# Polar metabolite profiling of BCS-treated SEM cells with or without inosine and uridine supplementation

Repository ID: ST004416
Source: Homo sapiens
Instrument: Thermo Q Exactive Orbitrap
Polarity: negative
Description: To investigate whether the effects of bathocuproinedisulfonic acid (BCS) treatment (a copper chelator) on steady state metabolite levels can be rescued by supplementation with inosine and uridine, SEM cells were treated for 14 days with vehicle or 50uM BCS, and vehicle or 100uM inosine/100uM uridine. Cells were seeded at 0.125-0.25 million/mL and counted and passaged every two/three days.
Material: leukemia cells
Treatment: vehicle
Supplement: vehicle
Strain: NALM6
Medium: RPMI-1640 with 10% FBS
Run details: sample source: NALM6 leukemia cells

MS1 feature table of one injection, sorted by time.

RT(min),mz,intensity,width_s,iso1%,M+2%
10.55,185.010,1.7e5,37,-,-
10.55,422.798,1.5e5,16,-,-
10.55,144.032,1.0e5,32,-,-
10.55,414.990,9.1e4,8,-,-
10.55,156.031,7.9e4,11,-,-
10.55,168.013,6.7e4,13,-,-
10.55,113.037,6.7e4,11,-,-
10.57,135.016,1.4e5,20,-,-
10.57,156.014,1.3e5,34,-,-
10.57,244.971,1.1e5,25,-,-
10.57,350.975,1.1e5,27,-,-
10.59,184.987,1.4e6,20,-,-
10.59,235.046,7.1e5,16,10,-
10.59,71.014,3.1e5,6,-,-
10.59,587.979,1.1e5,11,-,-
10.59,82.030,7.1e4,21,-,-
10.61,135.027,7.0e5,21,-,-
10.61,368.977,2.0e5,13,-,-
10.61,440.086,1.3e5,20,-,-
10.61,303.016,1.2e5,12,-,-
10.61,124.005,9.6e4,11,-,-
10.61,207.007,7.5e4,9,-,-
10.61,213.977,6.8e4,13,-,-
10.61,210.042,6.7e4,11,-,-
10.63,72.993,4.1e5,15,-,-
10.63,149.010,2.9e5,18,-,-
10.63,246.990,1.8e5,8,-,-
10.63,262.025,1.2e5,16,-,-
10.63,326.964,1.1e5,15,-,-
10.63,290.020,9.3e4,12,-,-
10.63,154.063,8.0e4,12,-,-
10.63,302.052,7.7e4,14,-,-
10.65,155.000,6.7e5,63,10,-
10.65,263.021,3.3e5,14,-,-
10.65,275.041,2.8e5,27,-,-
10.65,667.024,2.4e5,19,-,-
10.65,291.016,2.3e5,16,-,-
10.65,319.011,2.2e5,16,-,-
10.65,154.976,1.5e5,8,-,-
10.65,116.037,1.4e5,47,-,-
